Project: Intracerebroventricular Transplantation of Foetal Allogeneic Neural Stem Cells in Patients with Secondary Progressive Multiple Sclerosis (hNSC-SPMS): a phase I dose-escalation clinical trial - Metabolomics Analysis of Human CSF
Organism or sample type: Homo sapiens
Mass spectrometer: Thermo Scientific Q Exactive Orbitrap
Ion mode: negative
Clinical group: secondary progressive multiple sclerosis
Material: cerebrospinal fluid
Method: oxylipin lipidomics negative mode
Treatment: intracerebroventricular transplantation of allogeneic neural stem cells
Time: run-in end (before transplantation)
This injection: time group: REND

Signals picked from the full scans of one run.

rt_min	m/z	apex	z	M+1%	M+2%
0.80	204.8248	6.7e4	-	-	-
0.80	552.5765	6.4e4	-	-	-
0.80	230.9495	6.3e4	-	-	-
0.80	360.7268	6.0e4	-	-	-
0.80	324.7369	5.8e4	-	-	-
0.80	202.8276	5.8e4	-	-	-
0.80	209.9938	5.4e4	-	-	-
0.80	536.5998	5.3e4	-	-	-
0.80	610.5351	5.2e4	-	-	-
0.80	672.4884	5.1e4	-	-	-
0.80	616.5268	5.1e4	-	-	-
0.80	173.1036	5.1e4	-	-	-
0.80	670.4917	5.1e4	-	-	-
0.80	174.8387	4.9e4	-	-	-
0.80	596.5557	4.7e4	-	-	-
0.80	154.8678	4.4e4	-	-	-
0.80	674.4860	4.3e4	-	-	-
0.80	247.9849	3.9e4	-	-	-
0.80	182.8608	3.9e4	-	-	-
0.80	194.9726	3.7e4	-	-	-
0.80	484.6324	3.7e4	-	-	-
0.80	240.7893	3.6e4	-	-	-
0.80	434.6626	3.4e4	-	-	-
0.80	190.8442	3.3e4	-	-	-
0.80	211.9910	3.0e4	-	-	-
0.80	464.6424	3.0e4	-	-	-
0.80	632.5265	3.0e4	-	-	-
0.81	255.8399	3.0e5	-	-	-
0.81	148.8628	2.8e5	-	-	-
0.81	253.8429	2.8e5	-	-	-
0.81	264.7812	2.7e5	-	-	-
0.81	158.8458	1.9e5	-	-	-
0.81	217.8657	1.6e5	-	-	-
0.81	166.8351	1.6e5	-	-	-
0.81	322.7399	1.3e5	-	-	-
0.81	257.8369	1.0e5	-	-	-
0.81	438.6567	9.8e4	-	-	-
0.81	266.7784	9.5e4	-	-	-
0.81	496.6153	9.0e4	-	-	-
0.81	436.6597	8.7e4	-	-	-
0.81	380.6983	7.6e4	-	-	-
0.81	318.7458	7.3e4	-	-	-
0.81	378.7013	7.2e4	-	-	-
0.81	253.8606	6.5e4	-	-	-
0.81	197.5198	5.8e4	-	-	-
0.81	382.6955	4.8e4	-	-	-
0.81	186.8500	4.4e4	-	-	-
0.81	171.8305	3.8e4	-	-	-
0.81	212.0078	3.1e4	-	-	-
0.81	328.9067	3.0e4	-	-	-
0.81	182.8560	3.0e4	-	-	-
0.81	174.8737	2.7e4	-	-	-
0.82	232.9882	6.5e4	-	-	-
0.82	259.8163	6.0e4	-	-	-
0.82	352.7831	3.8e4	-	-	-
0.82	140.0108	3.7e4	-	-	-
0.82	376.7043	3.2e4	-	-	-
0.82	161.8489	1.7e5	-	-	-
0.82	171.0057	1.0e5	-	-	-
0.82	203.7985	9.4e4	-	-	-
0.82	196.0963	8.3e4	-	-	-
0.82	197.5158	7.7e4	-	-	-
0.82	168.8313	7.3e4	-	-	-
0.82	195.5235	6.3e4	-	-	-
0.82	221.8421	5.8e4	-	-	-
0.82	250.9544	5.0e4	-	-	-
0.82	290.0883	4.9e4	-	-	-
0.82	468.8151	4.7e4	-	-	-
0.82	456.6540	3.4e4	-	-	-
0.82	467.7497	3.1e4	-	-	-
0.82	161.0542	2.8e4	-	-	-
0.82	697.9746	2.4e4	-	-	-
0.83	315.8846	2.3e5	-	-	-
0.83	163.8459	1.7e5	-	-	-
0.83	181.8382	1.1e5	-	-	-
0.83	198.0973	9.4e4	-	-	-
0.83	275.9575	9.0e4	-	-	-
0.83	141.8670	6.9e4	-	-	-
0.83	315.8589	6.5e4	-	-	-
0.83	143.8641	5.3e4	-	-	-
0.83	200.0989	4.6e4	-	-	-
0.83	526.7737	4.3e4	-	-	-
0.83	525.7084	4.2e4	-	-	-
0.83	292.8182	4.0e4	-	-	-
0.83	340.7366	3.9e4	-	-	-
0.83	142.8747	3.8e4	-	-	-
0.83	176.8999	3.2e4	-	-	-
0.83	397.8222	3.2e4	-	-	-
0.83	527.7054	3.1e4	-	-	-
0.83	584.7335	3.0e4	-	-	-
0.83	170.8461	2.9e4	-	-	-
0.83	212.8863	2.7e4	-	-	-
0.83	226.8159	2.5e4	-	-	-
0.83	350.7599	2.5e4	-	-	-
0.83	209.8334	1.5e5	-	-	-
0.83	317.8817	1.3e5	-	-	-
0.83	129.8661	1.1e5	-	-	-
0.83	351.8614	8.0e4	-	-	-
0.83	353.8585	7.2e4	-	-	-
0.83	410.8567	4.9e4	-	-	-
